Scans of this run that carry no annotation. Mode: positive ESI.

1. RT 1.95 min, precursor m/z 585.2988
strong (>30%): 189.059 585.298
medium (5-30%): 308.192 352.183 541.305 542.312
weak (<5%): 86.011 112.046 127.048 130.016 141.066 152.048 153.070 155.045 173.065 180.048 181.066 183.092 190.059 195.097 223.096 225.061 239.091 240.119 266.165 267.088 284.115 286.128 302.157 309.208 311.192 336.194 369.211 543.315 558.012 583.276

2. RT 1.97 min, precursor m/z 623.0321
strong (>30%): 477.984 540.002 623.032
medium (5-30%): 331.940 351.947 393.960 413.967 415.964 455.980 475.987 541.006 558.014
weak (<5%): 289.924 329.944 333.935 353.943 373.954 457.981 478.985

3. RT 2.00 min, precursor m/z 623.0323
strong (>30%): 477.984 540.002 558.012 623.032
medium (5-30%): 289.925 331.939 351.947 353.942 393.960 413.967 415.964 455.981 457.976 475.987 541.005
weak (<5%): 291.920 478.980 559.017

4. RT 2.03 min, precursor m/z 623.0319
strong (>30%): 540.003 623.032
medium (5-30%): 331.940 351.946 393.962 413.967 415.963 455.980 475.988 477.983 541.007 558.013
weak (<5%): 289.925 353.942 457.979

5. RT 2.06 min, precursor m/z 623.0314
strong (>30%): 477.983 540.003 558.013 623.032
medium (5-30%): 289.925 331.941 351.948 393.959 413.967 415.964 455.980 457.978 475.988 541.008
weak (<5%): 291.923 559.017

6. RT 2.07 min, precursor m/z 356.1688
strong (>30%): 136.025 199.079
medium (5-30%): 70.014 83.994 86.049 102.010 104.990 110.029 110.053 112.070 116.030 116.946 117.035 132.062 139.015 141.067 148.028 153.069 156.067 163.043 167.016 169.066 169.104 173.063 181.068 195.084 197.064 197.102 198.099 209.030 209.063 211.085 213.100 229.131 243.074 310.160

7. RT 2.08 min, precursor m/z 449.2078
strong (>30%): 120.041 141.066 183.095 249.103 258.135 405.217 449.205
medium (5-30%): 70.014 86.012 86.049 102.011 110.030 116.029 129.065 130.013 132.029 148.025 152.046 153.067 166.059 171.045 175.090 180.046 195.092 199.080 203.090 210.064 239.094 241.103 245.071 256.121 257.122 346.160 388.184 403.197 406.214

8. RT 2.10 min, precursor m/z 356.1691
strong (>30%): 136.025
medium (5-30%): 70.013 83.996 86.050 102.010 116.029 120.041 137.028 141.066 153.069 169.101 173.061 181.068 199.081 211.082 229.133
weak (<5%): 84.032 96.984 98.054 104.991 112.069 118.995 130.026 139.014 156.036 156.070 169.066 182.016 185.099 197.067 197.100 213.095 243.074 284.076 292.965 310.160

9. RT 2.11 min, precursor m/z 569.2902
strong (>30%): 155.048 171.044 244.107 245.092 302.117 569.292
medium (5-30%): 127.049 129.063 130.015 132.028 143.047 169.103 172.044 197.101 226.132 227.078 230.088 240.151 246.097 268.110 270.129 286.120 300.111 325.170 329.161 353.135 383.186 394.149 414.190 419.678 456.201 458.196 511.254 512.266 525.314 566.241

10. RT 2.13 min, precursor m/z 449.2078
strong (>30%): 120.040 141.066 203.091 249.102 256.120 258.136 346.165 405.214 449.209
medium (5-30%): 70.014 96.036 112.045 116.031 124.038 125.031 140.041 142.068 152.048 153.030 153.067 171.049 173.061 175.086 181.069 183.094 195.095 197.064 199.081 239.094 241.104 250.107 284.115 302.131 303.127 388.190 406.218

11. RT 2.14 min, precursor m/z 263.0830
strong (>30%): 91.008 120.041 130.027 157.043 158.027 175.056 203.056
medium (5-30%): 84.032 86.050 98.931 99.937 104.987 128.031 131.032 132.005 134.958 136.998 146.027 147.057 152.974 159.031 173.046 176.058 178.044 185.042 204.059 245.072 261.113

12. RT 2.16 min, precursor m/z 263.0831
strong (>30%): 91.008 130.027 157.042 158.027 175.056 203.055
medium (5-30%): 92.012 98.931 115.013 116.945 120.042 131.033 132.007 142.032 147.059 159.029 159.061 176.062 245.072
weak (<5%): 94.019 99.938 99.998 100.925 103.010 110.027 121.050 132.044 136.991 146.029 152.974 153.069 162.988 190.061 204.053 214.999 256.131

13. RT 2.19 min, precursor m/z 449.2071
strong (>30%): 141.067 249.101 258.135 346.163 405.216 449.208
medium (5-30%): 70.013 96.036 112.045 116.030 120.040 124.038 125.033 125.068 138.065 140.042 152.047 153.067 166.060 171.044 173.062 175.091 180.047 181.069 183.095 195.095 199.082 203.091 215.077 223.089 256.120 259.141 302.127 347.164 388.185 406.223

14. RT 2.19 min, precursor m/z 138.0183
strong (>30%): 92.003 120.004
medium (5-30%): 64.985 93.007 121.008
weak (<5%): 110.017

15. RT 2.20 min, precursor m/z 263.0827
strong (>30%): 91.008 120.041 130.027 157.043 158.027 175.056 203.056
medium (5-30%): 98.931 116.945 132.006 147.057 159.033 159.060 176.059 245.071
weak (<5%): 84.032 92.012 102.923 110.027 118.982 131.029 132.042 135.965 142.027 156.963 160.042 162.983 175.992 180.997 185.040 192.056 194.043 195.992 204.059 235.081 246.073

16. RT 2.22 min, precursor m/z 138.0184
strong (>30%): 92.003 120.004
medium (5-30%): 64.985 93.007 121.007
weak (<5%): 110.018

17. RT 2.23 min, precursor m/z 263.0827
strong (>30%): 91.008 120.041 130.027 157.043 158.027 175.056 203.055
medium (5-30%): 92.011 98.932 116.946 121.044 131.032 132.006 146.062 147.056 159.031 159.058 176.057 185.045 245.070
weak (<5%): 70.011 86.013 102.924 103.013 110.030 116.030 132.037 133.009 135.968 146.026 152.973 153.066 199.061 204.053 214.999 221.062

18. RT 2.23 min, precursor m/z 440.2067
strong (>30%): 70.013 169.102 266.094 337.172
medium (5-30%): 83.996 84.033 110.028 116.030 120.042 127.049 129.065 130.017 136.039 139.048 141.030 152.037 153.068 155.049 169.029 170.105 173.063 181.067 183.047 183.084 189.058 197.099 199.078 212.079 213.099 227.079 238.098 267.099 272.143 319.046 327.155 338.175

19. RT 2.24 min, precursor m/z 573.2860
strong (>30%): 286.086 474.215 573.285
medium (5-30%): 70.013 86.013 86.049 102.011 127.048 129.064 143.044 155.049 171.046 172.051 185.100 189.059 189.094 197.102 201.096 213.100 214.095 229.094 230.089 245.089 270.127 286.120 287.090 304.137 361.164 371.181 385.161 387.212 399.179 456.203 470.256 475.217 571.274

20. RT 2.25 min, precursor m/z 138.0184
strong (>30%): 92.003 120.004
medium (5-30%): 64.986 93.007 121.008
weak (<5%): 65.989 110.017

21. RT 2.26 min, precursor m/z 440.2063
strong (>30%): 70.013 169.103 266.094
medium (5-30%): 72.028 83.996 84.033 86.049 110.029 116.030 120.040 127.047 129.064 132.029 143.047 155.047 156.044 169.031 171.047 173.060 181.069 183.047 189.060 196.033 197.102 199.081 212.079 213.099 227.079 229.094 267.098 272.144 310.132 319.049 327.161 337.173 338.176

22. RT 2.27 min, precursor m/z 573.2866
strong (>30%): 286.087 474.213 573.286
medium (5-30%): 86.013 127.048 129.064 143.046 155.048 155.084 171.045 173.062 189.058 189.092 201.098 213.063 213.097 217.057 229.095 230.093 245.091 270.125 287.088 371.181 372.183 385.163 387.209 399.179 400.179 456.206 470.257 475.216 476.216 498.249 570.298
weak (<5%): 199.081 214.095

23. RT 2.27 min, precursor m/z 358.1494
strong (>30%): 70.013 83.997 86.048 104.990 116.030 132.064 136.025 139.014 143.081 157.027 163.043 181.031 201.099 209.030 227.042
medium (5-30%): 84.034 102.011 110.030 126.015 137.033 140.034 141.066 144.030 155.049 156.068 165.033 167.013 181.070 182.016 183.047 197.102 199.081 211.081 213.099 247.105 310.163

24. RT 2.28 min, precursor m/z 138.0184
strong (>30%): 92.003 120.004
medium (5-30%): 64.985 93.008 121.008
weak (<5%): 110.018

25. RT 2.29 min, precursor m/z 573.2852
strong (>30%): 286.086 474.215 573.289
medium (5-30%): 70.013 86.013 86.048 127.048 129.063 143.045 148.027 155.049 155.082 171.045 185.101 187.077 189.059 189.095 201.097 213.100 214.095 217.057 229.093 230.091 261.122 270.128 286.120 287.089 316.135 343.147 371.182 385.162 399.179 400.178 456.205 475.217 498.250

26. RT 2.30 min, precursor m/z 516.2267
strong (>30%): 173.061
medium (5-30%): 70.014 86.049 129.064 130.012 155.050 155.083 158.012 171.044 174.065 185.026 189.059 203.040 225.065 229.095 231.039 286.125
weak (<5%): 84.032 102.012 110.029 116.029 120.040 127.047 148.025 173.028 185.064 187.081 197.103 230.097 242.126 244.112 270.124 286.158 354.173 399.181 400.181

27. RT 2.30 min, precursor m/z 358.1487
strong (>30%): 83.997 84.033 86.049 104.990 110.029 116.031 126.016 132.064 136.025 139.014 155.048 163.043 167.014 181.031 199.081 201.098 209.030
medium (5-30%): 70.014 112.073 129.065 137.035 140.034 143.083 144.029 153.067 157.028 165.035 173.062 182.015 189.097 197.100 199.042 226.095 227.042 317.087 319.045

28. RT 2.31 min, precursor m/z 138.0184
strong (>30%): 92.004 120.004
medium (5-30%): 64.985 93.007 121.009
weak (<5%): 110.019

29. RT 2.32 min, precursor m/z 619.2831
strong (>30%): 189.059 477.984 540.004 558.014 575.293 619.283
medium (5-30%): 141.066 223.095 256.122 289.926 331.941 342.180 351.946 393.960 413.967 415.965 455.981 457.979 475.987 478.980 541.006 576.298
weak (<5%): 120.041 155.049 171.046 180.048 183.096 269.917 284.118 311.934 349.953 353.949 373.954 391.965 395.958 559.014

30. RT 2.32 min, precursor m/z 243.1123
strong (>30%): 83.997 86.050 98.930 197.101
medium (5-30%): 84.032 87.048 102.011 110.029 113.064 116.947 129.027 130.026 134.960 141.068 152.072 152.974 169.101 185.963 198.106 200.991
weak (<5%): 95.004 96.037 98.054 111.050 129.061 157.982 170.108 182.980

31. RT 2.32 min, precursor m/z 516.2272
strong (>30%): 173.061
medium (5-30%): 70.014 86.049 116.030 127.048 129.063 155.047 155.084 171.081 174.065 185.026 189.059 197.100 199.080 203.041 225.063 231.039 298.160
weak (<5%): 84.034 86.013 110.030 120.039 130.012 143.082 158.012 171.047 187.080 201.096 209.067 213.060 229.095 242.127 286.124 286.158 298.122 328.101

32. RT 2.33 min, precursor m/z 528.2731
strong (>30%): 189.058 203.074 484.284 528.275
medium (5-30%): 70.013 83.996 84.035 86.013 86.049 127.048 129.063 132.028 141.065 153.068 155.047 169.030 169.066 169.100 171.045 180.046 181.068 197.064 201.096 223.094 226.096 229.092 244.107 266.167 267.091 286.121 301.136 308.193 325.220 415.220 482.257 485.283

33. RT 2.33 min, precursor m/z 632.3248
strong (>30%): 301.098 400.173
medium (5-30%): 70.013 86.049 101.027 102.011 129.063 130.011 147.041 155.048 159.043 172.041 173.024 189.058 190.054 201.097 211.084 215.075 225.066 229.097 233.127 244.107 270.122 273.097 283.089 302.101 355.146 359.179 369.170 372.177 383.150 401.171 485.269 513.265 629.308 630.330

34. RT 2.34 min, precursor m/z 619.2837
strong (>30%): 189.058 477.984 540.003 575.294 619.284
medium (5-30%): 141.066 183.095 223.094 331.940 342.179 351.947 386.172 393.962 413.967 415.963 455.980 475.987 541.005 558.016 576.296
weak (<5%): 86.015 120.041 129.064 153.068 180.047 190.060 256.121 284.117 289.925 329.945 336.140 343.180 353.944 395.961 457.977 478.985

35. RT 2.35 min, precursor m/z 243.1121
strong (>30%): 83.997 86.050 98.931 197.101
medium (5-30%): 84.033 87.053 113.029 116.945 129.027 129.065 130.024 134.960 141.065 152.073 152.976 169.101 198.108
weak (<5%): 72.030 84.999 91.008 95.999 96.032 112.008 124.997 130.048 156.997 167.953 176.950 180.078 228.047

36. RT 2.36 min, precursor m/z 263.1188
strong (>30%): 120.041
medium (5-30%): 70.013 103.011 116.030 121.043 130.028 132.006 157.043 158.027 175.057
weak (<5%): 91.009 93.023 104.013 203.052

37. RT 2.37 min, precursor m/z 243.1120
strong (>30%): 83.996 86.049 197.102
medium (5-30%): 84.033 98.932 113.066 116.945 134.959 141.065 152.074 169.103
weak (<5%): 84.998 87.054 102.011 114.049 120.041 129.027 138.018 141.030 144.066 152.970 170.111 185.962 198.105 200.992 225.097

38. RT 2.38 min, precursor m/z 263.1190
strong (>30%): 120.041
medium (5-30%): 70.013 103.011 116.030 121.044 130.027 157.044 158.027 175.056
weak (<5%): 91.007 132.007

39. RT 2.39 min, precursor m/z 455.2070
strong (>30%): 215.114
medium (5-30%): 70.013 83.997 129.064 167.050 169.102 195.049 213.063 216.117 241.060
weak (<5%): 84.032 86.013 86.049 102.011 110.029 116.029 130.012 171.045 181.068 189.060 196.052 197.099 209.068 213.097 255.078 292.111

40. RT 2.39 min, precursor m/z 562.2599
strong (>30%): 518.268 562.260
medium (5-30%): 120.041 132.027 141.065 152.047 153.067 155.049 180.047 181.068 183.093 189.060 203.090 223.093 256.121 284.116 300.153 342.179 356.115 386.168 405.216 449.209 501.238 519.270
weak (<5%): 86.048 112.046 129.064 195.096 197.100 215.112 263.118 279.117 343.184 359.205 370.178 459.217

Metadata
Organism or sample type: Xenorhabdus hominickii
MS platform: impact HD
Strain: DSM 17903
Setting: growth temperature 30 C
Extract: water
Medium: DSMZ medium 1
Study: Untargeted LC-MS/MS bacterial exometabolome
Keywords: Natural products
